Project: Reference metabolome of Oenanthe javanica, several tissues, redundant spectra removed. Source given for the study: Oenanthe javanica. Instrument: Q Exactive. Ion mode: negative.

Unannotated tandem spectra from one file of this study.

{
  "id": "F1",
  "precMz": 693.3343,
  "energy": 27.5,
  "ms2": {"59.013": 10, "99.008": 26, "181.086": 11, "181.123": 12, "207.102": 23, "209.118": 19, "225.113": 35, "243.124": 23, "661.308": 100, "662.311": 22}
}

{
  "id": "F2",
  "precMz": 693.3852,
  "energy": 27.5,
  "ms2": {"59.013": 6, "117.070": 5, "123.044": 5, "135.081": 21, "179.071": 50, "197.081": 7, "253.092": 13, "277.217": 100, "278.221": 10, "693.384": 11}
}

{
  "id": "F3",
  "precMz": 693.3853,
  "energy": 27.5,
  "ms2": {"59.012": 13, "109.065": 5, "163.112": 8, "207.102": 21, "225.113": 100, "249.186": 23, "253.093": 8, "277.217": 6, "443.192": 6, "461.203": 19}
}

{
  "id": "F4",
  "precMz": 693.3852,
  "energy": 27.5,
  "ms2": {"59.012": 15, "97.028": 7, "109.065": 38, "163.112": 19, "207.102": 100, "225.113": 39, "249.186": 69, "253.093": 16, "461.203": 15, "693.385": 31}
}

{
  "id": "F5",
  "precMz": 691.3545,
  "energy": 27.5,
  "ms2": {"59.012": 17, "71.013": 15, "89.023": 11, "101.023": 11, "195.138": 8, "223.134": 6, "293.212": 100, "294.216": 11, "397.135": 23, "415.146": 25}
}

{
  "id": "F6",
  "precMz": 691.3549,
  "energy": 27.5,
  "ms2": {"59.013": 37, "71.013": 30, "89.023": 24, "101.023": 26, "191.055": 19, "235.170": 38, "275.202": 45, "293.212": 100, "397.135": 69, "415.146": 39}
}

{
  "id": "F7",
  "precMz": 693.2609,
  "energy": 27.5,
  "ms2": {"119.049": 96, "120.052": 4, "163.039": 100, "164.043": 6, "325.093": 15}
}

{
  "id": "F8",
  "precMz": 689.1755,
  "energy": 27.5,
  "ms2": {"59.012": 11, "79.956": 16, "96.959": 100, "103.002": 10, "164.985": 8, "329.055": 7, "603.175": 29, "645.185": 57, "646.188": 9, "689.173": 22}
}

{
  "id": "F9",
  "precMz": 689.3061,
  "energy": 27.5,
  "ms2": {"59.013": 17, "79.956": 8, "96.959": 100, "433.091": 7, "507.129": 22, "603.305": 63, "604.310": 10, "645.315": 28, "671.198": 14, "689.305": 47}
}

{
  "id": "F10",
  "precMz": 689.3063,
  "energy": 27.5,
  "ms2": {"59.013": 15, "79.956": 9, "96.959": 100, "103.002": 8, "507.129": 9, "525.140": 8, "603.305": 68, "604.307": 12, "645.316": 31, "689.306": 43}
}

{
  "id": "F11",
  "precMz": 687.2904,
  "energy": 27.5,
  "ms2": {"59.013": 11, "79.956": 8, "96.959": 100, "103.003": 7, "164.986": 5, "571.279": 4, "601.290": 62, "602.293": 10, "643.300": 26, "687.289": 33}
}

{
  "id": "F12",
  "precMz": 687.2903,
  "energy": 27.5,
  "ms2": {"59.012": 11, "79.956": 8, "96.959": 100, "103.003": 8, "241.002": 5, "601.290": 70, "602.293": 11, "643.300": 33, "644.303": 6, "687.290": 46}
}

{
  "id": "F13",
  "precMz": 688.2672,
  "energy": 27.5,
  "ms2": {"61.987": 100}
}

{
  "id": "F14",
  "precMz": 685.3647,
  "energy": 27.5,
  "ms2": {"59.012": 32, "71.012": 31, "89.023": 21, "101.023": 21, "113.023": 11, "227.201": 78, "235.081": 11, "397.135": 100, "398.139": 10, "415.146": 30}
}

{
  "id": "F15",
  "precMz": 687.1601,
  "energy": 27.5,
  "ms2": {"59.013": 10, "79.956": 17, "95.951": 7, "96.959": 100, "103.002": 9, "164.985": 8, "601.160": 32, "643.170": 57, "644.174": 8, "687.158": 20}
}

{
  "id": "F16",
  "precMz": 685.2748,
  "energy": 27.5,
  "ms2": {"59.013": 11, "79.956": 9, "96.959": 100, "103.003": 8, "164.985": 4, "241.002": 5, "599.274": 61, "600.277": 10, "641.284": 24, "685.274": 33}
}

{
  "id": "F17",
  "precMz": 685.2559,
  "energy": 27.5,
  "ms2": {"59.013": 7, "71.013": 11, "89.023": 6, "137.096": 11, "155.107": 100, "156.110": 5, "199.097": 34, "361.150": 12, "403.161": 15, "685.256": 74}
}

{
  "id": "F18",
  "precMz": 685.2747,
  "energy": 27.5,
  "ms2": {"59.013": 10, "79.956": 8, "96.959": 100, "103.003": 7, "241.002": 5, "599.274": 62, "600.277": 9, "641.284": 27, "642.286": 5, "685.274": 33}
}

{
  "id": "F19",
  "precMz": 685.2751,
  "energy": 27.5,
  "ms2": {"59.013": 14, "79.956": 9, "96.959": 100, "357.265": 13, "519.318": 21, "561.327": 10, "599.275": 19, "641.284": 67, "642.287": 12, "685.274": 48}
}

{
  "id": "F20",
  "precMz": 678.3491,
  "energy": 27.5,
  "ms2": {"61.987": 100, "615.354": 13}
}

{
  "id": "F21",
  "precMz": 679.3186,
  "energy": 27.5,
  "ms2": {"59.012": 25, "71.013": 22, "96.959": 24, "181.086": 23, "185.118": 71, "191.056": 22, "209.118": 34, "281.176": 25, "647.292": 100, "648.295": 20}
}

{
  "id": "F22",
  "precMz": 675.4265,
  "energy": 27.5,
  "ms2": {"59.013": 100}
}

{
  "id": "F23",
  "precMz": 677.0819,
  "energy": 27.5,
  "ms2": {"137.024": 14, "151.003": 41, "271.025": 15, "299.020": 25, "300.027": 62, "301.035": 28, "315.051": 100, "597.125": 95, "598.128": 17, "677.082": 33}
}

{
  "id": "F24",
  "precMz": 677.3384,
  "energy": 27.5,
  "ms2": {"59.012": 14, "71.012": 9, "83.049": 14, "96.959": 11, "181.086": 45, "191.055": 24, "209.118": 100, "227.129": 17, "253.093": 13, "677.344": 11}
}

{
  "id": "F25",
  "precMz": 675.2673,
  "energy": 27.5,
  "ms2": {"96.959": 100, "124.075": 26, "136.076": 59, "166.087": 53, "190.050": 83, "191.055": 25, "327.135": 52, "397.140": 83, "643.240": 30, "675.267": 60}
}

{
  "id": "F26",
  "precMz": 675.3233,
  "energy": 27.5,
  "ms2": {"59.013": 29, "83.049": 23, "109.065": 33, "163.112": 22, "181.086": 57, "207.102": 77, "209.118": 100, "210.121": 37, "225.113": 40, "253.092": 24}
}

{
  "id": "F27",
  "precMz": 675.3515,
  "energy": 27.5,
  "ms2": {"59.012": 100, "61.987": 28, "78.958": 27, "109.065": 9, "152.995": 11, "207.103": 11, "211.134": 16, "249.186": 12, "277.216": 18, "397.134": 10}
}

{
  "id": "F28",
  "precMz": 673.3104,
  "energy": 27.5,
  "ms2": {"59.012": 9, "83.049": 5, "96.959": 45, "209.118": 100, "210.121": 5, "227.128": 13, "253.093": 6, "587.310": 31, "629.324": 13, "673.310": 20}
}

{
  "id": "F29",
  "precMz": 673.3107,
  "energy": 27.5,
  "ms2": {"59.012": 12, "79.956": 7, "96.959": 100, "103.002": 7, "241.002": 5, "587.310": 65, "588.314": 11, "629.321": 23, "630.323": 4, "673.310": 37}
}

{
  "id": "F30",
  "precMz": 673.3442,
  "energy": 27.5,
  "ms2": {"59.012": 8, "83.049": 5, "96.959": 45, "209.118": 100, "210.121": 6, "227.128": 14, "253.092": 5, "587.309": 31, "588.314": 5, "629.323": 13}
}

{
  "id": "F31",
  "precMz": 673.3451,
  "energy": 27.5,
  "ms2": {"59.013": 9, "83.049": 5, "96.959": 34, "98.955": 14, "209.118": 100, "210.121": 6, "227.128": 12, "253.092": 5, "587.299": 25, "629.310": 13}
}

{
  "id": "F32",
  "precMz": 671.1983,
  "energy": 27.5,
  "ms2": {"59.013": 51, "96.959": 46, "308.032": 28, "336.027": 45, "405.098": 34, "410.064": 28, "433.092": 22, "507.130": 100, "585.293": 26, "671.197": 89}
}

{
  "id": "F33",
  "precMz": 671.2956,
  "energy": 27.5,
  "ms2": {"59.013": 12, "79.956": 7, "96.959": 100, "103.002": 7, "555.285": 4, "585.295": 65, "586.298": 12, "627.305": 29, "628.308": 5, "671.296": 43}
}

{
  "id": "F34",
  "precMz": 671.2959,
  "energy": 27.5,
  "ms2": {"59.012": 20, "96.959": 100, "103.002": 10, "209.118": 11, "336.027": 10, "507.129": 22, "585.295": 71, "586.297": 11, "627.305": 33, "671.298": 43}
}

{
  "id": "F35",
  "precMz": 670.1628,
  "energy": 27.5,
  "ms2": {"59.013": 16, "61.987": 61, "96.959": 22, "308.032": 11, "323.056": 21, "351.050": 10, "425.088": 19, "507.130": 10, "589.156": 100, "590.157": 15}
}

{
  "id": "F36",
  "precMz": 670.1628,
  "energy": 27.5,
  "ms2": {"59.013": 16, "61.987": 61, "96.959": 22, "308.032": 11, "323.056": 21, "351.050": 10, "425.088": 19, "507.130": 10, "589.156": 100, "590.157": 15}
}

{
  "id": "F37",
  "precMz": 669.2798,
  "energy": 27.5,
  "ms2": {"59.013": 12, "79.956": 8, "96.959": 100, "103.002": 9, "241.002": 5, "553.270": 5, "583.279": 65, "584.283": 10, "625.290": 26, "669.280": 32}
}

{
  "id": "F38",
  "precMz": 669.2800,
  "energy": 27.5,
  "ms2": {"59.012": 12, "79.956": 8, "96.959": 100, "103.003": 9, "553.268": 5, "583.279": 68, "584.282": 11, "625.289": 29, "626.294": 6, "669.281": 38}
}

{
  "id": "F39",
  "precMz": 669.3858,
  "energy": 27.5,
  "ms2": {"59.012": 13, "96.959": 99, "150.068": 50, "179.107": 15, "461.327": 11, "507.332": 29, "583.279": 65, "584.283": 11, "625.290": 27, "669.387": 100}
}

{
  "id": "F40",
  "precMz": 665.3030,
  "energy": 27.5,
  "ms2": {"59.013": 71, "71.013": 58, "73.028": 12, "85.028": 23, "89.023": 25, "101.023": 29, "113.023": 29, "561.292": 100, "562.296": 14, "579.302": 62}
}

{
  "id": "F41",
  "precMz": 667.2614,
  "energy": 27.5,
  "ms2": {"96.959": 6, "108.021": 51, "109.029": 12, "152.011": 100, "153.017": 5, "191.055": 8, "399.093": 14, "417.104": 5, "667.261": 83}
}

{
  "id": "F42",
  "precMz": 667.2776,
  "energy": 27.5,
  "ms2": {"153.055": 16, "171.102": 39, "277.217": 67, "475.177": 55, "507.203": 22, "534.190": 15, "566.216": 24, "581.240": 85, "582.244": 18, "667.277": 100}
}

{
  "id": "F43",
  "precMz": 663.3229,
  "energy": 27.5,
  "ms2": {"59.013": 10, "83.049": 9, "166.050": 8, "181.086": 34, "201.113": 12, "209.118": 100, "210.121": 7, "227.129": 14, "253.093": 15, "538.147": 29}
}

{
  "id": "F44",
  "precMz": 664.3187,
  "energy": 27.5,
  "ms2": {"61.987": 100}
}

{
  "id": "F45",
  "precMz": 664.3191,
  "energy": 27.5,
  "ms2": {"61.987": 100}
}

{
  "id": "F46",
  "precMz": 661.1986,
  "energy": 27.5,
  "ms2": {"161.023": 9, "179.034": 62, "194.058": 55, "209.081": 100, "210.084": 6, "413.145": 29}
}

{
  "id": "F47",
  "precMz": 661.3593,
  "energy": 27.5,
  "ms2": {"59.013": 22, "71.013": 22, "72.992": 34, "85.028": 21, "89.023": 8, "101.023": 9, "103.003": 10, "113.023": 29, "193.035": 18, "661.359": 100}
}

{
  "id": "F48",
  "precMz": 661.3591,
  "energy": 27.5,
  "ms2": {"57.033": 5, "71.012": 7, "75.007": 23, "85.028": 24, "96.959": 5, "113.023": 13, "116.010": 5, "191.055": 5, "441.337": 4, "661.359": 100}
}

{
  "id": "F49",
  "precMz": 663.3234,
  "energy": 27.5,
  "ms2": {"59.013": 23, "71.013": 14, "96.959": 20, "151.112": 14, "169.123": 98, "181.086": 22, "213.113": 16, "265.181": 45, "631.297": 100, "632.302": 18}
}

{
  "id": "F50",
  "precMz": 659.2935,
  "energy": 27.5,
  "ms2": {"59.013": 14, "71.013": 10, "85.028": 9, "96.959": 15, "123.081": 18, "169.086": 26, "191.055": 55, "209.118": 76, "627.244": 13, "659.292": 100}
}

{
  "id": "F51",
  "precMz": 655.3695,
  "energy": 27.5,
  "ms2": {"59.013": 12, "71.013": 7, "89.023": 6, "97.065": 13, "123.080": 7, "125.096": 100, "187.097": 75, "249.186": 13, "423.187": 21, "655.370": 85}
}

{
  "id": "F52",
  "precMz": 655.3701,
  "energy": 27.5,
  "ms2": {"71.013": 5, "95.049": 44, "97.065": 100, "115.075": 8, "159.065": 38, "277.217": 38, "377.143": 6, "395.156": 6, "655.370": 81}
}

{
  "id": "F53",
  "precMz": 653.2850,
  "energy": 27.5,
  "ms2": {"59.012": 10, "69.033": 8, "79.956": 9, "96.959": 100, "103.003": 8, "256.997": 12, "567.284": 64, "568.287": 10, "609.294": 30, "653.285": 36}
}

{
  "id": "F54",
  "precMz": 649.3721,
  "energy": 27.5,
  "ms2": {"78.958": 70, "96.968": 5, "152.995": 100, "209.118": 26, "363.122": 8, "381.132": 35, "395.147": 9, "413.158": 24, "617.345": 6}
}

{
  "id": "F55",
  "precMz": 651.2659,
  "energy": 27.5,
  "ms2": {"59.013": 5, "96.959": 22, "108.021": 53, "109.029": 9, "152.011": 100, "251.165": 5, "399.093": 16, "565.265": 10, "607.279": 4, "651.265": 93}
}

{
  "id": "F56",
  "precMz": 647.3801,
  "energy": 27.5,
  "ms2": {"57.033": 4, "59.013": 5, "71.013": 6, "75.007": 25, "85.028": 25, "95.012": 3, "96.959": 7, "113.023": 13, "471.346": 5, "647.380": 100}
}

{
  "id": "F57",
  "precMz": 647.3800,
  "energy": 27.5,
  "ms2": {"57.033": 4, "59.013": 4, "71.013": 5, "75.007": 25, "85.028": 23, "95.013": 4, "96.959": 7, "113.023": 14, "471.348": 8, "647.380": 100}
}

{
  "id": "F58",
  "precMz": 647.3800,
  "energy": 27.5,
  "ms2": {"59.012": 6, "71.013": 10, "75.007": 19, "85.028": 19, "87.008": 5, "113.023": 15, "249.186": 8, "415.145": 4, "471.349": 8, "647.380": 100}
}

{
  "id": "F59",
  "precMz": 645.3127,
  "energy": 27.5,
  "ms2": {"59.012": 9, "83.049": 13, "181.086": 41, "209.118": 100, "210.121": 6, "227.128": 15, "253.093": 10}
}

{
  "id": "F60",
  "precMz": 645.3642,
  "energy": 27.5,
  "ms2": {"57.033": 4, "59.013": 5, "71.012": 9, "72.992": 4, "75.007": 25, "85.028": 21, "113.023": 14, "209.118": 7, "469.333": 11, "645.364": 100}
}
